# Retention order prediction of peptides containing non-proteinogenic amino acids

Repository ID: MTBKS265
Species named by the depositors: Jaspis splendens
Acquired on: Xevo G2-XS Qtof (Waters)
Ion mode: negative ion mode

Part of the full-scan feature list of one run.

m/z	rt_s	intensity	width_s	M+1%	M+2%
325.182	490	4.1e2	1	-	-
239.069	491	4.0e2	1	-	-
325.184	491	3.8e2	2	27	-
311.173	491	4.7e2	1	-	-
239.066	492	3.1e2	1	-	-
239.077	493	4.7e2	1	-	-
301.034	493	4.5e2	1	-	-
325.189	493	3.9e2	1	-	-
325.198	493	2.7e2	1	-	-
100.938	494	4.0e2	1	-	-
301.039	494	5.8e2	1	-	-
215.169	494	3.5e2	1	-	-
311.169	495	3.7e2	1	-	-
311.173	495	5.3e2	0	-	-
215.174	495	3.3e2	1	-	-
116.939	496	5.4e2	0	-	-
325.185	496	5.3e2	0	-	-
325.189	496	3.7e2	1	-	-
93.039	497	4.3e2	0	-	-
311.163	497	2.6e2	1	-	-
294.990	497	6.9e2	1	-	-
301.046	497	3.4e2	1	-	-
295.005	497	5.6e2	1	-	-
301.041	497	5.6e2	1	-	-
533.086	497	3.2e2	1	-	-
195.085	498	7.3e2	1	-	-
117.929	498	2.6e2	4	-	-
339.201	498	2.6e2	1	-	-
296.989	498	6.1e2	1	15	31
325.184	498	3.4e2	1	-	-
339.997	498	3.4e2	1	-	-
195.081	498	4.8e2	3	-	-
338.992	498	5.4e2	1	-	-
301.032	498	3.7e2	3	-	-
808.137	499	3.1e2	3	-	-
772.145	499	2.9e2	4	-	-
532.055	499	2.6e2	0	-	-
533.066	499	4.3e2	3	-	-
604.019	500	2.8e2	3	-	-
339.998	501	3.5e2	0	-	-
116.937	501	6.4e2	2	-	-
311.176	501	4.7e2	3	-	-
195.089	501	2.7e2	1	-	-
301.046	502	3.0e2	1	-	-
339.001	502	6.4e2	2	-	-
325.183	503	3.5e2	1	-	-
117.927	503	2.7e2	1	-	-
294.989	503	5.2e2	1	-	-
301.034	504	4.3e2	2	-	-
253.052	505	4.0e2	1	-	-
119.055	505	2.6e2	1	-	-
119.046	505	4.1e2	0	-	-
117.932	505	3.4e2	1	-	-
325.190	505	3.2e2	1	-	-
253.050	505	2.7e2	1	12	-
311.168	506	4.7e2	1	-	-
301.031	506	2.8e2	1	33	-
311.180	506	3.8e2	1	-	-
117.929	507	3.1e2	1	-	-
240.070	507	2.6e2	1	-	-
301.039	509	3.7e2	1	-	-
240.074	509	3.4e2	1	-	-
325.191	510	3.6e2	1	-	-
301.035	510	5.2e2	3	-	-
339.201	510	2.8e2	4	-	-
239.090	511	4.6e2	1	-	-
117.930	511	2.7e2	1	-	-
216.856	511	2.6e2	1	-	-
311.175	511	6.1e2	1	-	-
325.193	512	3.2e2	1	-	-
301.031	513	2.6e2	2	-	-
339.198	513	2.7e2	2	-	-
312.164	513	2.6e2	1	-	-
301.040	514	4.0e2	2	-	-
301.046	515	3.4e2	1	-	-
312.172	516	3.7e2	2	-	-
100.929	516	3.4e2	1	-	-
301.035	517	4.8e2	2	-	-
239.069	517	5.5e2	2	-	-
311.191	518	3.3e2	1	-	-
117.929	518	3.1e2	1	-	-
312.175	519	3.8e2	1	15	-
216.860	519	2.7e2	1	-	-
100.933	519	6.6e2	1	-	-
117.928	519	3.2e2	1	-	-
325.187	520	2.7e2	2	-	-
239.078	520	4.5e2	1	-	-
301.033	520	3.7e2	2	-	-
100.932	521	4.9e2	1	-	-
312.172	521	3.7e2	1	32	-
301.042	521	4.1e2	0	-	-
415.117	521	3.7e2	2	-	-
100.935	522	6.9e2	1	-	-
339.209	522	3.0e2	1	-	-
100.930	522	3.1e2	1	-	-
239.064	523	2.8e2	1	-	-
301.043	523	3.5e2	1	-	-
415.127	523	3.7e2	1	-	-
229.181	523	3.4e2	1	-	-
239.068	524	7.4e2	1	-	-
312.173	524	3.7e2	1	-	-
117.930	524	2.7e2	3	-	-
301.041	525	3.0e2	1	-	-
312.171	525	5.3e2	1	-	-
239.069	526	6.6e2	1	-	-
117.928	526	3.4e2	2	-	-
239.077	526	5.3e2	1	-	-
325.187	527	3.3e2	1	-	-
301.035	527	3.1e2	1	-	-
229.182	527	3.9e2	1	-	-
312.166	528	3.0e2	1	-	-
117.931	528	4.7e2	1	14	-
339.208	528	3.1e2	1	-	-
301.038	529	4.3e2	1	-	-
239.086	529	2.6e2	1	-	-
301.030	531	2.8e2	3	-	-
325.190	531	2.9e2	2	-	-
117.927	532	3.1e2	2	-	-
301.036	532	3.4e2	2	-	-
239.081	532	3.3e2	1	-	-
216.857	532	2.8e2	1	-	-
117.928	532	2.6e2	3	-	-
325.184	533	3.8e2	1	-	-
339.202	533	2.9e2	2	-	-
339.205	534	4.0e2	1	-	-
312.166	535	2.9e2	1	-	-
301.038	535	4.7e2	2	-	-
216.857	535	2.9e2	1	-	-
100.934	536	7.5e2	4	7	-
312.175	536	4.1e2	1	-	-
301.034	536	3.7e2	1	-	-
239.072	537	4.4e2	2	-	-
312.170	537	3.8e2	1	-	-
325.188	537	2.6e2	1	-	-
100.939	538	4.5e2	1	-	-
312.175	538	4.3e2	1	-	-
239.082	539	3.4e2	1	-	-
312.183	539	3.0e2	1	-	-
301.039	540	3.8e2	1	-	-
339.210	540	3.2e2	1	-	-
301.032	541	3.0e2	1	-	-
117.928	541	3.3e2	2	-	-
100.933	542	7.1e2	5	-	-
339.197	543	3.2e2	2	-	-
216.851	543	3.0e2	1	-	-
339.201	543	2.9e2	4	-	-
325.187	544	3.2e2	1	-	-
339.210	544	3.2e2	1	-	-
117.928	544	3.9e2	1	-	-
163.042	544	2.7e2	0	-	-
301.035	544	4.2e2	2	-	-
339.205	545	3.0e2	0	-	-
312.179	546	3.9e2	1	-	-
239.073	546	4.4e2	1	-	-
312.168	546	2.6e2	1	-	-
301.031	547	3.3e2	2	-	-
216.854	547	2.9e2	1	-	-
339.200	548	2.9e2	2	-	-
311.184	548	4.9e2	0	-	-
216.858	548	3.1e2	1	-	-
216.853	549	2.8e2	0	-	-
100.938	549	5.2e2	2	-	-
312.172	549	3.4e2	1	-	-
301.040	549	2.9e2	2	-	-
339.202	549	3.6e2	1	24	-
325.182	550	2.7e2	1	-	-
229.183	550	2.6e2	1	-	-
100.937	551	5.8e2	1	-	-
239.073	552	2.9e2	3	-	-
116.937	552	7.1e2	1	-	-
301.036	553	3.6e2	1	-	-
325.188	554	3.1e2	1	-	-
117.928	554	3.4e2	7	-	-
100.940	554	3.2e2	1	-	-
200.858	555	2.6e2	1	-	-
311.165	555	6.9e2	1	-	-
301.037	555	2.6e2	1	-	-
312.174	556	2.9e2	1	-	-
239.075	556	2.8e2	2	-	-
301.038	557	4.1e2	1	-	-
216.854	557	2.7e2	1	-	-
311.162	557	5.7e2	2	-	-
100.939	557	3.5e2	1	-	-
311.184	557	3.0e2	1	-	-
339.197	557	3.8e2	2	19	-
311.174	557	7.1e2	1	-	-
265.122	557	2.8e2	1	-	-
339.205	558	4.6e2	1	-	-
216.860	558	2.6e2	1	-	-
339.211	559	4.0e2	1	-	-
117.928	559	3.8e2	1	-	-
115.924	560	2.6e2	1	-	-
239.073	560	2.8e2	3	-	-
301.038	560	3.4e2	1	-	-
339.205	561	2.7e2	2	-	-
311.177	562	4.6e2	2	-	-
216.852	563	2.8e2	3	-	-
339.198	563	4.6e2	3	-	-
312.172	563	2.7e2	1	-	-
339.201	564	4.4e2	1	-	-
339.205	565	3.2e2	1	26	-
311.172	565	7.2e2	3	-	-
311.167	566	7.0e2	1	-	-
239.071	566	3.0e2	1	-	-
325.189	566	3.0e2	2	-	-
117.930	566	2.9e2	1	-	-
311.183	566	2.6e2	1	-	-
339.201	567	5.6e2	2	29	10
339.210	567	3.5e2	1	-	-
311.167	568	4.9e2	2	-	-
239.072	568	4.5e2	1	-	-
339.205	568	5.2e2	1	-	-
325.188	569	3.2e2	1	-	-
339.198	569	4.7e2	1	38	-
117.930	570	2.8e2	2	-	-
301.038	570	4.0e2	1	-	-
339.208	570	4.4e2	1	-	-
216.856	570	4.2e2	1	-	-
239.069	571	3.3e2	1	-	-
217.861	571	2.6e2	1	-	-
339.205	571	3.9e2	1	-	-
339.194	572	6.2e2	1	-	-
301.039	573	3.0e2	2	-	-
325.189	573	3.1e2	1	-	-
117.930	574	3.5e2	4	-	-
100.938	574	6.2e2	1	-	-
301.039	575	3.4e2	1	-	-
117.932	575	2.8e2	1	-	-
325.185	577	3.7e2	1	-	-
144.926	577	2.8e2	1	-	-
216.857	578	2.9e2	1	-	-
339.204	578	7.0e2	1	-	-
117.928	578	3.1e2	1	-	-
811.498	579	4.4e2	0	-	-
325.184	579	3.7e2	1	-	-
301.034	580	2.8e2	1	-	-
216.854	580	2.8e2	2	-	-
239.077	580	2.6e2	1	-	-
117.931	581	3.0e2	2	-	-
117.927	581	3.0e2	1	-	-
100.939	582	3.1e2	1	-	-
115.920	582	2.7e2	1	-	-
339.214	582	3.5e2	1	-	-
301.039	583	3.9e2	1	-	-
301.035	583	3.2e2	2	-	-
339.201	583	7.3e2	3	-	-
117.933	584	2.9e2	1	-	-
144.925	586	2.8e2	1	-	-
216.859	586	2.6e2	1	-	-
117.934	586	3.1e2	1	-	-
216.855	587	3.5e2	2	-	-
312.169	587	3.1e2	1	-	-
117.928	588	3.4e2	5	-	-
312.177	588	3.0e2	1	-	-
325.185	589	4.1e2	3	-	-
100.938	589	4.5e2	1	-	-
216.851	589	2.9e2	1	-	-
117.924	590	2.8e2	0	-	-
339.199	590	7.2e2	1	-	-
339.191	590	3.5e2	1	-	-
325.189	590	3.8e2	1	-	-
99.927	590	2.6e2	1	-	-
311.169	592	7.3e2	2	-	-
339.201	594	7.4e2	3	-	-
117.926	595	3.5e2	1	-	-
339.196	596	7.5e2	1	-	-
216.850	596	3.2e2	2	-	-
311.178	596	4.2e2	1	-	-
339.207	596	4.8e2	1	-	-
301.033	596	4.1e2	1	-	-
339.197	597	5.5e2	1	-	-
325.184	597	3.1e2	1	-	-
339.201	598	6.8e2	2	-	-
311.169	598	7.0e2	2	34	-
257.217	599	3.1e2	1	-	-
325.188	599	3.2e2	1	35	-
301.037	599	3.2e2	1	-	-
117.929	600	3.0e2	1	-	-
311.174	602	6.0e2	1	-	-
115.920	602	2.7e2	1	-	-
200.861	602	3.4e2	1	16	-
339.213	603	4.6e2	1	-	-
216.853	603	3.0e2	1	-	-
325.187	603	5.2e2	2	-	-
117.925	603	2.9e2	2	-	-
311.172	604	4.9e2	2	-	-
311.159	604	3.8e2	1	-	-
117.929	605	3.3e2	2	-	-
101.938	605	2.6e2	1	-	-
311.166	606	3.9e2	1	-	-
311.180	606	2.9e2	1	-	-
99.928	607	3.0e2	2	-	-
117.929	607	3.8e2	2	-	-
115.920	607	3.0e2	1	-	-
301.042	608	2.7e2	1	-	-
311.170	608	4.0e2	3	-	-
325.185	609	4.9e2	4	-	-
339.200	610	7.2e2	1	37	-
216.853	610	4.2e2	1	-	-
311.169	611	5.0e2	1	-	-
216.856	611	4.3e2	1	-	-
117.928	611	3.8e2	1	-	-
325.187	612	4.8e2	2	-	-
340.204	612	2.9e2	1	-	-
117.925	612	2.6e2	1	-	-
301.042	612	3.6e2	1	-	-
216.853	612	4.6e2	1	-	-
100.941	612	3.3e2	1	-	-
311.179	613	2.7e2	1	-	-
117.930	613	3.2e2	2	-	-
340.201	613	3.8e2	1	-	-
339.207	613	4.7e2	1	-	-
311.172	613	3.2e2	2	20	13
325.190	614	3.7e2	1	-	-
216.849	614	2.9e2	1	-	-
325.181	614	3.5e2	1	-	-
339.191	614	4.9e2	1	23	-
117.932	615	3.3e2	1	-	-
325.184	616	4.8e2	2	-	-
216.855	616	3.7e2	4	-	-
325.192	616	3.7e2	1	-	-
311.173	617	3.4e2	3	-	-
216.862	617	3.7e2	1	-	-
216.854	618	4.2e2	1	-	-
100.942	618	2.7e2	1	-	-
339.197	618	6.2e2	2	-	-
144.920	618	2.7e2	1	-	-
117.933	618	4.7e2	1	-	-
301.033	618	2.6e2	2	-	-
117.927	618	4.1e2	2	-	-
311.171	618	2.9e2	1	-	-
311.166	619	3.0e2	1	-	-
200.860	619	2.6e2	1	-	-
485.287	620	2.6e2	1	-	-
301.034	621	3.2e2	1	-	-
485.294	621	3.7e2	1	-	-
311.170	621	3.6e2	1	-	-
216.857	622	4.4e2	3	-	-
117.927	622	3.7e2	1	-	-
117.931	622	4.0e2	1	-	-
325.182	622	2.7e2	1	-	-
200.860	622	2.8e2	1	-	-
99.928	623	3.3e2	2	-	-
101.934	623	3.0e2	1	-	-
99.924	623	2.8e2	1	-	-
216.865	623	3.2e2	3	-	-
325.188	623	4.9e2	3	-	-
485.285	623	3.7e2	4	-	-
339.196	623	3.7e2	1	-	-
301.042	623	3.8e2	2	-	-
117.929	623	3.2e2	2	-	-
117.933	625	4.6e2	2	-	-
216.853	625	3.0e2	1	-	-
100.930	625	7.0e2	1	-	-
565.167	625	3.6e2	1	-	-
200.863	626	4.2e2	1	-	-
216.857	626	5.2e2	1	-	-
301.043	626	3.2e2	1	-	-
99.923	626	2.6e2	1	-	-
565.155	626	2.6e2	1	-	-
117.926	626	3.1e2	3	-	-
101.934	626	2.8e2	1	-	-
216.851	627	3.4e2	1	-	-
325.190	627	4.3e2	1	-	-
485.287	628	3.8e2	2	-	-
216.857	628	3.9e2	1	-	-
325.181	628	6.1e2	0	-	-
100.940	629	5.5e2	2	-	-
325.187	629	3.8e2	1	-	-
117.931	629	4.1e2	1	-	-
200.854	630	3.5e2	1	-	-
339.196	630	5.7e2	2	-	-
325.195	630	3.5e2	1	-	-
100.943	630	2.8e2	1	-	-
117.933	631	3.1e2	1	-	-
311.170	631	2.7e2	3	-	-
485.281	631	3.4e2	2	-	-
99.924	631	2.7e2	0	-	-
216.846	632	3.2e2	1	-	-
115.919	632	2.9e2	0	-	-
339.197	632	5.4e2	1	-	-
325.195	632	3.5e2	2	-	-
115.923	633	3.1e2	1	-	-
99.924	633	2.7e2	1	-	-
325.184	633	5.5e2	4	-	-
117.927	633	4.8e2	1	-	-
485.280	634	2.9e2	0	-	-
100.938	634	6.9e2	0	-	-
216.855	634	4.0e2	2	-	-
200.862	634	2.9e2	1	-	-
485.286	634	3.1e2	1	-	-
339.203	634	6.4e2	2	-	-
99.928	635	3.0e2	1	-	-
200.858	635	3.3e2	1	-	-
234.823	635	2.9e2	0	-	-
100.940	635	4.8e2	1	-	-
339.207	635	3.7e2	1	-	-
485.292	636	3.0e2	1	-	-
115.919	636	2.7e2	2	-	-
117.927	636	3.0e2	1	-	-
